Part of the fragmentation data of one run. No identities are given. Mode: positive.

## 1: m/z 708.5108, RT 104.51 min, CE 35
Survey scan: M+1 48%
* 690.5847|100%
* 689.7428|59%
* 648.4230|47%
* 519.8531|37%
* 451.9153|31%
* 663.6010|26%
* 691.6438|24%
* 646.6227|20%
* 593.4622|19%
* 451.1686|18%

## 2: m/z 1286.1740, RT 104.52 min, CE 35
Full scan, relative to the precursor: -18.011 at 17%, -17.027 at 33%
* 1200.1555|100%
* 1240.8713|70%
* 1268.2444|66%
* 904.6895|62%
* 1186.2255|52%
* 827.4590|48%
* 1003.7968|48%
* 1109.5072|44%
* 1226.3239|44%
* 1198.6194|43%

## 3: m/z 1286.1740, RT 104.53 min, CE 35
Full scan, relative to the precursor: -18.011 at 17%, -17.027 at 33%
* 976.3279|100%
* 1270.3146|84%
* 1006.0388|73%
* 1229.6210|55%
* 1007.0277|45%
* 1257.9243|34%
* 1231.4653|30%
* 1242.7505|30%
* 606.8700|27%
* 1059.6338|23%

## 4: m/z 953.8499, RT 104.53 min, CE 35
* 936.7703|100%
* 935.9677|84%
* 671.6663|69%
* 698.8604|39%
* 937.7141|26%
* 893.8625|25%
* 907.4418|22%
* 934.5872|20%
* 697.6954|17%
* 672.6475|16%

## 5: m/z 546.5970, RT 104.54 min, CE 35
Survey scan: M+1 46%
* 529.6358|100%
* 294.3500|92%
* 489.5215|46%
* 487.3515|29%
* 530.6152|29%
* 488.8565|25%
* 528.9369|16%
* 515.5690|14%
* 459.4078|14%
* 485.3738|13%

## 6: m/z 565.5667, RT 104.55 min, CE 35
* 281.3336|100%
* 547.4901|43%
* 282.3516|33%
* 253.1182|29%
* 548.5198|8%
* 298.3309|6%
* 254.1652|5%
* 505.5609|5%
* 546.6497|4%
* 491.0764|3%

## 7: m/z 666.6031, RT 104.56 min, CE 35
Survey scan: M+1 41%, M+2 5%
* 650.7031|100%
* 649.3436|85%
* 623.4866|49%
* 649.9894|44%
* 611.7599|37%
* 472.5743|30%
* 373.3423|16%
* 627.4035|15%
* 639.2499|11%
* 495.3384|11%

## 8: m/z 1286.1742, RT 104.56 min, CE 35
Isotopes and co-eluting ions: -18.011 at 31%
* 1198.8787|100%
* 1242.1207|73%
* 1268.1903|68%
* 1052.7065|57%
* 862.5359|53%
* 1007.3789|53%
* 1069.9554|52%
* 796.0341|51%
* 945.1371|50%
* 1214.6018|49%

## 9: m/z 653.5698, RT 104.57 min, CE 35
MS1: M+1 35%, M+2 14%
* 634.6801|100%
* 383.2532|84%
* 635.6388|84%
* 607.3766|60%
* 589.4807|52%
* 621.4277|38%
* 636.7757|37%
* 313.1890|27%
* 608.6379|26%
* 620.7669|22%

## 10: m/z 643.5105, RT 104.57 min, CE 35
* 625.4184|100%
* 624.5271|51%
* 389.4088|29%
* 611.3383|24%
* 597.5828|21%
* 331.3821|15%
* 585.6728|12%
* 596.6983|12%
* 579.4291|11%
* 599.6011|11%

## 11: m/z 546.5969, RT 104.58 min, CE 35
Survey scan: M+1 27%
* 296.3689|100%
* 529.4553|5%
* 489.4966|3%
* 487.4533|2%

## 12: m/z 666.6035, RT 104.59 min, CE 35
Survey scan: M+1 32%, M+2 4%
* 648.8281|100%
* 649.6264|52%
* 465.5254|18%
* 493.3080|11%
* 509.5129|10%
* 625.4446|10%
* 621.7199|9%
* 336.3619|9%
* 608.4907|8%
* 547.2249|7%

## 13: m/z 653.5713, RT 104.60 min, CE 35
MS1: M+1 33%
* 634.7226|100%
* 383.4370|83%
* 635.6735|78%
* 621.3535|53%
* 607.4686|45%
* 603.4191|35%
* 401.4736|32%
* 636.4998|28%
* 201.1117|26%
* 313.2128|20%

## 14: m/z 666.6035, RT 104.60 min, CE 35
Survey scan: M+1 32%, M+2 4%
* 649.8591|100%
* 650.6993|44%
* 623.7271|22%
* 611.2612|18%
* 311.3757|16%
* 608.7308|14%
* 625.6812|13%
* 291.1537|9%
* 371.3987|9%
* 460.7501|9%

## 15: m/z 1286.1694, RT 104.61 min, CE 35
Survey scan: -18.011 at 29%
* 1260.2671|100%
* 1227.8954|96%
* 1009.2426|83%
* 1034.0498|83%
* 1005.8911|78%
* 976.0314|78%
* 969.5497|67%
* 1031.3221|63%
* 1091.9309|48%
* 1246.0054|40%

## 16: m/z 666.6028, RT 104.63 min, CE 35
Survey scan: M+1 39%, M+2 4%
* 648.8618|100%
* 649.7126|65%
* 607.8329|12%
* 631.7653|10%
* 621.8508|9%
* 625.4923|9%
* 497.3723|9%
* 353.2554|8%
* 465.2982|8%
* 623.2542|8%

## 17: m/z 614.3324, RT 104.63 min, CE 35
* 595.7027|100%
* 568.4892|80%
* 567.5604|67%
* 596.5455|60%
* 550.1807|22%
* 525.4905|19%
* 555.2503|19%
* 467.4438|16%
* 509.4299|16%
* 532.6762|14%

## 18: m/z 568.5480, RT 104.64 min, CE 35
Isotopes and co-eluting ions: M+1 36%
* 550.7368|100%
* 550.1283|12%
* 330.3721|9%
* 523.3643|8%
* 551.6664|6%
* 312.3779|3%
* 295.2173|3%
* 537.3371|2%
* 509.5446|2%

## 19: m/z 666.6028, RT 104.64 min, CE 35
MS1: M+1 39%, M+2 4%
* 649.7228|100%
* 650.5522|57%
* 623.6252|27%
* 565.8419|19%
* 626.2161|12%
* 312.2977|12%
* 582.1662|10%
* 624.8234|9%
* 495.4938|9%
* 466.3983|9%

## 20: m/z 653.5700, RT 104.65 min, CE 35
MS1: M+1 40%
* 635.5731|100%
* 634.6540|77%
* 383.4074|66%
* 607.4396|61%
* 589.5314|52%
* 621.4668|31%
* 215.1781|29%
* 389.2228|22%
* 620.7076|21%
* 312.9290|21%

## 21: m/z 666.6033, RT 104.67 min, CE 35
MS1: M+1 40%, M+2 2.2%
* 648.7798|100%
* 649.6359|65%
* 621.6850|15%
* 625.2512|12%
* 650.6147|12%
* 607.1094|9%
* 496.0141|9%
* 373.3818|8%
* 451.4166|6%
* 521.6616|5%

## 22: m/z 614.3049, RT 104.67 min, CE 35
* 596.4457|100%
* 568.4164|98%
* 567.6107|82%
* 595.5087|81%
* 509.5580|27%
* 552.6448|18%
* 597.3507|18%
* 372.3592|17%
* 389.3041|17%
* 550.3174|16%

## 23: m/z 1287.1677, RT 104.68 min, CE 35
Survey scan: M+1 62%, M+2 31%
* 1006.0961|100%
* 1242.7852|99%
* 1270.3315|93%
* 976.1072|88%
* 478.4918|84%
* 962.9448|83%
* 1041.8571|69%
* 1035.0339|69%
* 918.7607|68%
* 992.0587|67%

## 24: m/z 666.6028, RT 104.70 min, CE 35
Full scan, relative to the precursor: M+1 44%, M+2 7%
* 648.7009|100%
* 647.9797|33%
* 610.3791|21%
* 649.5095|13%
* 296.7101|10%
* 609.2286|8%
* 633.0419|7%
* 622.6268|6%
* 578.4016|6%
* 450.1788|5%

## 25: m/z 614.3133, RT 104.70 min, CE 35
* 567.6424|100%
* 595.4843|77%
* 596.4808|76%
* 568.5648|65%
* 307.3522|60%
* 550.2712|27%
* 553.3619|27%
* 597.4838|17%
* 464.1915|14%
* 509.5616|13%

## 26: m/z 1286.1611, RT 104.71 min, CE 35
* 1059.8746|100%
* 984.1764|73%
* 877.0825|64%
* 1239.8973|61%
* 1018.7367|57%
* 1086.7578|56%
* 1228.2688|50%
* 1098.3759|50%
* 1218.1328|47%
* 985.3672|45%

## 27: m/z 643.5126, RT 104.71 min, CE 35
* 625.5838|100%
* 312.3795|88%
* 335.3942|78%
* 624.7736|70%
* 611.4582|24%
* 585.6686|23%
* 287.1305|21%
* 597.6833|20%
* 389.3120|18%
* 561.2276|16%

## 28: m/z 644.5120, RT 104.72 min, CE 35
* 626.5106|100%
* 625.5854|89%
* 389.3027|37%
* 327.3542|31%
* 627.5286|26%
* 585.6121|22%
* 331.3124|21%
* 607.6055|21%
* 599.4280|16%
* 273.2919|15%

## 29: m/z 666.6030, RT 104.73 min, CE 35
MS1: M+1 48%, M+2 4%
* 648.5887|100%
* 649.6282|14%
* 492.4135|10%
* 623.3585|9%
* 608.3718|8%
* 509.5670|7%
* 507.3905|5%
* 628.7120|5%
* 522.3427|4%
* 593.4487|4%

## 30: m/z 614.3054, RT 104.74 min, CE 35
* 567.6951|100%
* 595.4628|77%
* 596.4088|69%
* 568.6140|47%
* 509.5453|20%
* 564.2597|16%
* 555.4552|12%
* 597.4510|12%
* 481.4774|10%
* 550.6659|10%

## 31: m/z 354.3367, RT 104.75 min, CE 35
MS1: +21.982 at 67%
* 337.2998|100%
* 319.2770|62%
* 336.3205|59%
* 301.1746|8%
* 267.1211|8%
* 326.3681|7%
* 239.1780|5%
* 221.1795|5%
* 253.1507|4%
* 313.3723|4%

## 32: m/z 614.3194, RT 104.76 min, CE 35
* 567.6119|100%
* 595.5919|83%
* 596.5021|68%
* 568.5170|45%
* 553.5842|28%
* 550.3473|25%
* 569.3943|24%
* 578.1599|18%
* 555.4729|17%
* 425.1052|14%

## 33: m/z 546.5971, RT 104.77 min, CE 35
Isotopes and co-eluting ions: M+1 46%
* 296.3535|100%
* 529.4112|5%
* 528.2634|4%

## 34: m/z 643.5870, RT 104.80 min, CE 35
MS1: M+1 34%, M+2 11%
* 625.4837|100%
* 335.3735|66%
* 624.6381|46%
* 389.2430|21%
* 597.0713|18%
* 626.4778|18%
* 432.9429|17%
* 597.7603|16%
* 336.3159|16%
* 579.3290|16%

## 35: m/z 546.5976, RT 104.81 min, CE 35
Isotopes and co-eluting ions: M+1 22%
* 528.4486|100%
* 529.4437|67%
* 483.3815|23%
* 465.2353|20%
* 501.2826|19%
* 487.3741|18%
* 502.4587|13%
* 459.3685|12%
* 488.5679|11%
* 447.2294|11%

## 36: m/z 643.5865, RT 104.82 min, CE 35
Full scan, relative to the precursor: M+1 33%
* 625.4887|100%
* 335.3851|83%
* 624.6723|40%
* 597.5399|34%
* 585.5439|28%
* 311.8871|20%
* 433.1661|15%
* 626.4697|15%
* 287.0115|14%
* 583.7330|14%

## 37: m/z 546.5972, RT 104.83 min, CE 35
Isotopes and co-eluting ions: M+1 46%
* 296.3604|100%
* 297.3116|13%
* 528.4319|3%

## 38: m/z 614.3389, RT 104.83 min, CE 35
* 567.6204|100%
* 596.4721|80%
* 595.5555|71%
* 568.6145|51%
* 553.5853|37%
* 550.1337|28%
* 551.2948|27%
* 597.3461|26%
* 509.5679|26%
* 569.4709|21%

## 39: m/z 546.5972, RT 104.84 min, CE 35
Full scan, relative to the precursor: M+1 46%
* 296.3715|100%
* 297.3573|20%
* 529.4988|6%
* 294.3607|5%

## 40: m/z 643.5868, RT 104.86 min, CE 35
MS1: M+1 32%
* 625.4268|100%
* 335.3649|90%
* 389.3748|34%
* 624.6915|31%
* 596.8318|20%
* 585.5886|19%
* 331.2244|16%
* 433.1832|15%
* 597.8167|14%
* 579.4297|13%

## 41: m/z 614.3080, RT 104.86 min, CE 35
* 567.5826|100%
* 596.5010|93%
* 595.4882|62%
* 568.7021|60%
* 509.5074|34%
* 555.5180|30%
* 564.4503|29%
* 550.1651|26%
* 553.4819|25%
* 571.7507|16%

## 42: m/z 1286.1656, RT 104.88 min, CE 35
* 1005.1262|100%
* 1085.0503|47%
* 1269.2351|45%
* 1186.8574|45%
* 991.9504|38%
* 859.7347|37%
* 1227.1113|37%
* 1170.9387|31%
* 1064.7988|30%
* 1111.7053|29%

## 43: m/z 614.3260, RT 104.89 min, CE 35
* 567.5101|100%
* 595.5381|89%
* 596.4649|75%
* 568.4297|64%
* 553.3406|33%
* 550.2863|26%
* 509.5286|20%
* 425.0587|20%
* 513.6685|19%
* 555.5748|19%

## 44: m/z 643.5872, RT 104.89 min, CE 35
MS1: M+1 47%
* 626.5820|100%
* 625.7383|57%
* 627.5588|51%
* 585.8060|29%
* 312.3398|29%
* 327.3373|27%
* 597.9648|21%
* 583.4964|19%
* 581.5434|19%
* 389.4438|15%

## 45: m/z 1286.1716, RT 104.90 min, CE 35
* 1005.8307|100%
* 1007.8462|41%
* 975.8314|36%
* 862.9135|35%
* 859.5060|32%
* 804.8302|28%
* 955.9301|27%
* 1143.7427|25%
* 1250.4779|24%
* 1254.6488|24%

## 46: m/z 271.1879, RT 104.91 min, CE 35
* 253.2106|100%
* 123.0408|27%
* 207.2095|20%
* 158.0887|19%
* 100.0418|17%
* 227.1154|15%
* 243.2072|14%
* 225.1586|14%
* 218.1127|13%
* 161.1293|13%

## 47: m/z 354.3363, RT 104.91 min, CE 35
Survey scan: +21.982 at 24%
* 337.2559|100%
* 336.3701|87%
* 319.3648|60%
* 267.2046|7%
* 125.1099|5%
* 221.1424|5%
* 152.9407|4%
* 295.8651|4%
* 227.1728|4%
* 239.1974|4%

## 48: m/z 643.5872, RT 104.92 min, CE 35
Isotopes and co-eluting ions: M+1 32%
* 626.5248|100%
* 625.7121|94%
* 327.3427|54%
* 627.4925|52%
* 585.5976|36%
* 599.6913|34%
* 597.6841|23%
* 598.5227|22%
* 509.4982|22%
* 273.1693|20%

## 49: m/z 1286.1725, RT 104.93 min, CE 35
* 1005.9386|100%
* 975.9149|99%
* 917.8269|68%
* 1017.1881|65%
* 1268.6340|55%
* 1267.3131|48%
* 1004.0321|46%
* 1085.5364|45%
* 1055.8677|41%
* 761.7720|39%

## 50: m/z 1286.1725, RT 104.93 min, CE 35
* 1286.1605|100%
* 1271.5415|16%
* 1225.8906|15%
* 507.3288|13%
* 858.7407|12%
* 1194.4312|12%
* 655.7032|11%
* 1195.8536|9%
* 1268.4070|8%
* 1267.5591|8%

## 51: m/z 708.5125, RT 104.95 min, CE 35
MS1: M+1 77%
* 689.6014|100%
* 648.7686|69%
* 690.5310|44%
* 664.6157|39%
* 672.1736|31%
* 467.5554|31%
* 507.6694|30%
* 589.4454|29%
* 647.5425|26%
* 649.9504|24%

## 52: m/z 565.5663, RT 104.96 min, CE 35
* 281.3267|100%
* 547.4393|53%
* 253.1948|45%
* 282.3552|43%
* 548.4662|13%
* 507.5143|8%
* 298.3271|7%
* 254.2049|6%
* 505.3546|5%
* 522.6845|4%

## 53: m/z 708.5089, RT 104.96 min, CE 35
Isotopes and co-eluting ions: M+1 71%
* 689.8575|100%
* 690.7665|96%
* 451.5427|73%
* 591.4562|54%
* 663.7578|52%
* 537.2877|49%
* 691.5530|46%
* 661.7098|46%
* 475.8364|45%
* 624.0457|44%

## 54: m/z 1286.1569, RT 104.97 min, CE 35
* 1227.8899|100%
* 1085.0331|52%
* 1250.1416|44%
* 749.6703|41%
* 941.8193|36%
* 857.8369|36%
* 972.9760|35%
* 915.9474|33%
* 516.3117|30%
* 1268.6217|30%

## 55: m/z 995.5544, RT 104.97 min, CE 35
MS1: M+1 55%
* 949.7941|100%
* 669.5345|71%
* 695.6277|70%
* 749.6267|59%
* 723.5280|55%
* 623.5155|25%
* 523.3572|25%
* 469.3720|22%
* 495.3994|16%
* 549.4557|15%

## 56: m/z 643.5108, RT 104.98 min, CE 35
* 625.5076|100%
* 611.5506|21%
* 597.3066|20%
* 624.4642|20%
* 567.5495|15%
* 626.4503|15%
* 584.6503|14%
* 287.2120|14%
* 598.6639|13%
* 389.2953|13%

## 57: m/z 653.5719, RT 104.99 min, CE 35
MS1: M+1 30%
* 383.4105|100%
* 635.5927|85%
* 634.8074|78%
* 607.3871|63%
* 620.9919|52%
* 589.6107|40%
* 571.4440|40%
* 371.3363|35%
* 369.3306|27%
* 621.7095|26%

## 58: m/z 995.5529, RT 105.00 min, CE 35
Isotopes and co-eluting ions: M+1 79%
* 949.6707|100%
* 695.5225|84%
* 669.4496|58%
* 723.5051|50%
* 749.6089|41%
* 495.3511|27%
* 469.3154|26%
* 523.3744|20%
* 623.4357|19%
* 423.3837|13%

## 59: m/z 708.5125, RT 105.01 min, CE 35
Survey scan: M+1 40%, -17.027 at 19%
* 690.9567|100%
* 662.8133|99%
* 689.7946|78%
* 633.7657|39%
* 665.7303|30%
* 676.7252|29%
* 447.5150|27%
* 552.6035|27%
* 649.6765|24%
* 649.0711|23%

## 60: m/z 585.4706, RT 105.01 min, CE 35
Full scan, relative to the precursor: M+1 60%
* 567.5456|100%
* 566.7618|48%
* 539.3627|33%
* 521.3436|28%
* 553.3004|21%
* 535.1320|20%
* 371.3283|18%
* 331.3657|18%
* 525.5546|14%
* 273.0545|12%

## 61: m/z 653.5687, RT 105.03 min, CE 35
* 383.4061|100%
* 635.4765|43%
* 401.3095|39%
* 215.1799|32%
* 355.3318|31%
* 229.0306|24%
* 312.3704|22%
* 407.3250|22%
* 191.1826|21%
* 200.8764|19%

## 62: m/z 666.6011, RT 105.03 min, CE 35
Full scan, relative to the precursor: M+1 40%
* 625.5606|100%
* 642.8093|29%
* 643.4509|27%
* 406.7106|23%
* 649.9025|20%
* 373.1835|16%
* 648.8742|15%
* 579.0319|14%
* 394.3508|11%
* 389.3594|10%

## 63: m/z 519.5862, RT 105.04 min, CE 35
* 281.1509|100%
* 502.7876|37%
* 503.3953|12%
* 298.7881|9%
* 464.6555|9%
* 501.5898|9%
* 476.3658|7%
* 390.2437|4%
* 148.9321|4%
* 485.1265|4%

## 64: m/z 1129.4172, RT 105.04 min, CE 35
* 1084.7639|100%
* 982.3917|63%
* 338.1041|23%

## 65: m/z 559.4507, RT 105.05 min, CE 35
* 541.5092|100%
* 542.4647|35%
* 509.0581|21%
* 544.3471|18%
* 523.6871|16%
* 460.9185|14%
* 551.0724|13%
* 503.5759|12%
* 531.5071|12%
* 513.1650|12%

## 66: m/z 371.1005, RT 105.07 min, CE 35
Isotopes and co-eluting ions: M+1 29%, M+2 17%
* 355.1374|100%

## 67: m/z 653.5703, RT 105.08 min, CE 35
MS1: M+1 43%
* 637.3808|100%
* 355.1553|95%
* 636.6698|82%
* 222.9688|71%
* 356.2716|70%
* 475.4759|70%
* 281.0882|55%
* 220.9141|30%
* 635.8011|28%
* 429.8246|18%

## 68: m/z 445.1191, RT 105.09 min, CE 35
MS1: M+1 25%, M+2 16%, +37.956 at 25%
* 429.0647|100%
* 341.0367|21%
* 358.6975|4%
* 222.2509|3%
* 429.6828|3%

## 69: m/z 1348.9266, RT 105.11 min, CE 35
* 1094.4038|100%
* 1302.0315|69%
* 1026.8909|55%
* 921.7217|41%
* 1157.3525|27%

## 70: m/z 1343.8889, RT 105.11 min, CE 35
* 1211.3788|100%
* 1257.7112|48%
* 1322.1523|46%
* 999.5402|43%
* 1299.7195|35%
* 487.0724|28%
* 1313.5239|27%
* 900.6702|23%
* 1030.1378|19%

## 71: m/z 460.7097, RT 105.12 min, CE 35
* 193.0039|100%
* 207.0527|94%
* 443.1830|87%
* 418.9260|87%
* 441.9768|73%
* 419.8960|60%
* 209.0429|58%
* 197.1641|30%
* 432.2133|29%
* 416.0918|23%

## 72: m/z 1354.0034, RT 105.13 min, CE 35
* 1092.9308|100%
* 1339.9946|63%
* 1323.4553|59%
* 1280.0472|44%
* 1261.1730|44%
* 1150.1304|29%

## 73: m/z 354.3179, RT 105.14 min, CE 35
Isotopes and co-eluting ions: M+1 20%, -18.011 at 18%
* 313.2197|100%
* 331.0454|59%
* 295.1935|9%
* 129.0175|2%
* 266.9854|2%

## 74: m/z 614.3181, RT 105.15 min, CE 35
* 572.6589|100%
* 595.6445|96%
* 599.7088|94%
* 523.9006|57%
* 593.5085|56%
* 573.5363|55%
* 590.3599|53%
* 598.7521|49%
* 568.0198|39%
* 604.5875|35%

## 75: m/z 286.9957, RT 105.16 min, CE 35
* 245.8848|100%
* 263.9093|30%
* 268.9668|18%
* 268.2924|9%
* 244.8407|5%
* 271.1104|5%
* 267.2699|2%
* 277.8723|2%
* 277.2694|2%

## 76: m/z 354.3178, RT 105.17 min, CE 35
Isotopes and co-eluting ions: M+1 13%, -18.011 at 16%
* 313.1824|100%
* 331.0356|54%
* 295.2959|6%
* 326.3611|4%
* 337.9827|3%
* 335.9791|3%
* 313.8715|2%

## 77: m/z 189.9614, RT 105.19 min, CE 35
* 171.8965|100%
* 148.9787|5%

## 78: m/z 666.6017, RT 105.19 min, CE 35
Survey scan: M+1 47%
* 648.3087|100%
* 651.1354|91%
* 625.7484|78%
* 645.5187|72%
* 622.4418|70%
* 658.1019|53%
* 649.3157|48%
* 652.1241|39%
* 444.2780|37%
* 624.7491|36%

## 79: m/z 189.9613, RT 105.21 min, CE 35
* 171.8966|100%
* 148.8863|4%

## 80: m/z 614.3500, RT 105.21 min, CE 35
* 572.7627|100%
* 599.7415|62%
* 595.8624|53%
* 598.8052|41%
* 591.6896|41%
* 596.8836|40%
* 585.3412|27%
* 593.8478|27%
* 569.9022|24%
* 588.9122|19%

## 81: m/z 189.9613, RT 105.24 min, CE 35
* 171.9065|100%
* 148.9309|3%

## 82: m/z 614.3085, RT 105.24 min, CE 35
* 595.6919|100%
* 593.5934|76%
* 599.8575|58%
* 572.9146|55%
* 572.2133|48%
* 598.8382|45%
* 590.7228|41%
* 596.8875|37%
* 573.7477|28%
* 591.8849|28%

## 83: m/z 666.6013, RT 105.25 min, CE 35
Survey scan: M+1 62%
* 648.7143|100%
* 652.0629|65%
* 650.8318|62%
* 657.1880|60%
* 625.7007|44%
* 649.8071|36%
* 444.2433|30%
* 643.7248|30%
* 658.0140|27%
* 588.2676|25%

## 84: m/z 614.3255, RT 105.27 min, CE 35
* 599.0831|100%
* 595.8245|64%
* 572.2919|47%
* 568.9222|37%
* 596.6650|36%
* 599.8664|34%
* 608.1140|32%
* 604.9952|27%
* 573.0322|24%
* 523.7675|24%

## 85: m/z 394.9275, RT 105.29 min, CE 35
* 376.8593|100%
* 352.9427|35%
* 353.9022|35%
* 352.0841|18%
* 380.0143|15%
* 381.0184|15%
* 377.8897|14%
* 336.9643|14%
* 350.9977|14%
* 333.8527|11%

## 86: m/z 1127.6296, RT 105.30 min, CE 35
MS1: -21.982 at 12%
* 992.7618|100%
* 1038.5303|75%
* 1046.4690|38%
* 1063.0005|24%

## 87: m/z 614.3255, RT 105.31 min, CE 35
* 596.4458|100%
* 595.7485|57%
* 604.5816|55%
* 523.8745|41%
* 599.7574|33%
* 598.9174|32%
* 573.2148|31%
* 569.2602|27%
* 606.6135|25%
* 605.8809|23%

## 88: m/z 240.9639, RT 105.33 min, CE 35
* 222.8513|100%
* 213.1787|2%
* 225.1075|2%

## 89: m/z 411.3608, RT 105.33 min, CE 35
* 392.9907|100%
* 394.0407|88%
* 395.1541|25%
* 395.9322|22%
* 370.0133|22%
* 367.0952|17%
* 366.2123|15%
* 383.0213|14%
* 378.9379|10%
* 368.0680|8%

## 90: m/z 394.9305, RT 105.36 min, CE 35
* 376.8239|100%
* 352.6840|42%
* 353.8373|27%
* 336.9477|27%
* 377.8206|21%
* 350.8928|18%
* 366.8210|13%
* 354.9026|10%
* 227.2293|8%
* 213.1924|8%

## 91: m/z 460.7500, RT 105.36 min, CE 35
* 443.0742|100%
* 193.0764|34%
* 442.1498|34%
* 445.4366|24%
* 207.0170|23%
* 418.9298|18%
* 417.7630|15%
* 416.7320|11%
* 419.8833|11%
* 430.7792|11%

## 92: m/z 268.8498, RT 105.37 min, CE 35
* 212.0668|100%
* 250.8343|76%
* 252.9895|13%
* 252.0472|13%
* 213.1281|12%
* 236.8037|4%
* 227.9800|3%
* 241.0412|2%
* 184.0448|2%

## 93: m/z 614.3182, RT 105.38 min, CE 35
* 595.7439|100%
* 596.7729|71%
* 598.7440|54%
* 567.8157|33%
* 575.1520|32%
* 599.8825|30%
* 523.8047|25%
* 561.0549|23%
* 497.0687|21%
* 597.8608|21%

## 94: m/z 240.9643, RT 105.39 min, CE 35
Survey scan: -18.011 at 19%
* 222.8658|100%
* 199.0874|2%

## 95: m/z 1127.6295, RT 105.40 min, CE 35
* 1084.2793|100%
* 965.2076|35%
* 1101.1920|33%

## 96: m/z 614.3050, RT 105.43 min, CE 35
* 595.7814|100%
* 598.9023|57%
* 596.8490|55%
* 599.8216|42%
* 569.6475|26%
* 591.1628|22%
* 586.9169|19%
* 605.2079|19%
* 600.7337|15%
* 540.6304|14%

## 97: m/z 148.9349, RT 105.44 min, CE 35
* 130.8228|100%
* 121.1134|2%

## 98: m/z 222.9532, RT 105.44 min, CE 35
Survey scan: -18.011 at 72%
* 206.9012|100%
* 204.8520|26%

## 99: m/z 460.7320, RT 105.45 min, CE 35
* 443.1177|100%
* 442.1328|92%
* 206.9674|49%
* 444.0225|40%
* 192.9688|37%
* 416.9858|26%
* 451.3025|24%
* 446.4807|21%
* 418.7378|21%
* 419.7828|17%

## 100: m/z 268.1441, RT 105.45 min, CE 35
* 212.0598|100%
* 249.9187|53%
* 252.0101|17%
* 250.8668|5%
* 252.9701|5%
* 235.8009|3%
* 226.9443|3%
* 239.8406|3%

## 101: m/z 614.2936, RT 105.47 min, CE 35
* 596.8132|100%
* 595.7230|98%
* 599.9407|54%
* 598.9665|47%
* 588.3013|30%
* 607.2269|28%
* 606.4376|26%
* 570.8150|25%
* 523.6697|23%
* 570.1199|22%

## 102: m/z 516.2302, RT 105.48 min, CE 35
* 497.8401|100%
* 506.8350|41%
* 474.8349|32%
* 498.7905|29%
* 501.7313|27%
* 500.6989|19%
* 493.9963|15%
* 473.4315|12%
* 469.2020|12%
* 508.9625|11%

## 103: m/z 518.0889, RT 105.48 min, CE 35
* 499.8087|100%
* 508.8859|62%
* 495.9460|34%
* 500.8084|23%
* 473.9553|22%
* 475.2432|22%
* 493.1800|21%
* 506.0576|15%
* 485.1817|13%
* 502.7785|13%

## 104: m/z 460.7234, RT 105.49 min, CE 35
* 443.0296|100%
* 207.0992|45%
* 441.8791|39%
* 193.0562|22%
* 416.2665|20%
* 451.4340|16%
* 430.9195|15%
* 419.9216|15%
* 445.9271|14%
* 445.1402|13%

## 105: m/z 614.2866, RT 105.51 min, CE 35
* 595.9334|100%
* 605.1367|96%
* 598.7741|92%
* 600.0642|56%
* 596.8093|45%
* 307.3358|44%
* 606.7271|41%
* 572.6802|38%
* 595.0215|34%
* 600.9318|27%

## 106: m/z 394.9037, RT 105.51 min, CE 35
* 376.8286|100%
* 352.9769|43%
* 336.8024|38%
* 377.8598|23%
* 354.9328|22%
* 351.0240|20%
* 353.8988|18%
* 351.9930|14%
* 379.9772|12%
* 366.2734|9%

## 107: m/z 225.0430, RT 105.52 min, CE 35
* 206.9348|100%
* 208.9898|65%
* 210.9854|6%
* 147.1862|3%

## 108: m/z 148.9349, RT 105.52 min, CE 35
* 130.8658|100%
* 120.9293|2%

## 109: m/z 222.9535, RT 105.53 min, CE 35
* 206.9373|100%
* 204.8053|31%

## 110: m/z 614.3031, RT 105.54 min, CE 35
* 598.8787|100%
* 596.9360|99%
* 595.3793|93%
* 596.1108|88%
* 584.1751|59%
* 599.8149|58%
* 605.6010|45%
* 586.0220|38%
* 600.5397|37%
* 604.9698|37%

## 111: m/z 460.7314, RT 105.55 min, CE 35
* 443.1761|100%
* 442.3901|50%
* 451.1933|31%
* 445.7461|28%
* 207.0198|26%
* 192.9197|22%
* 445.0331|22%
* 416.9836|20%
* 432.8364|16%
* 419.8030|16%

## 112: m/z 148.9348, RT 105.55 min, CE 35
* 130.9194|100%
* 121.0318|2%

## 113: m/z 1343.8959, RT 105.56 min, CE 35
* 1270.9270|100%
* 1328.3123|92%
* 1256.6647|81%

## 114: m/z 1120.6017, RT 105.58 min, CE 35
* 1047.6504|100%
* 1084.2437|46%
* 1060.2844|46%
* 1030.5540|19%
* 1029.7170|19%

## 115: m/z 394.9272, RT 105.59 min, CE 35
* 376.8753|100%
* 352.9741|42%
* 337.0051|24%
* 385.8899|22%
* 352.1643|22%
* 350.9131|20%
* 380.0473|19%
* 380.7913|18%
* 354.8547|17%
* 353.8666|15%

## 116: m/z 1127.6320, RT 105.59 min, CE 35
* 1079.3169|100%
* 1064.2297|57%
* 1083.0945|54%
* 703.4281|48%
* 1085.6794|47%
* 512.2970|38%
* 1054.0667|26%

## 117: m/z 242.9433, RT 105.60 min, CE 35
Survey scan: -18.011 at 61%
* 225.0056|100%
* 215.0016|3%
* 200.9624|3%
* 234.0557|3%

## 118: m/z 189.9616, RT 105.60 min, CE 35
* 171.9684|100%
* 148.9346|4%

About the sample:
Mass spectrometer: LTQ-FT (Thermo Fisher Scientific)
Sample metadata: blank injection
Title: LC-MS analysis of parsley
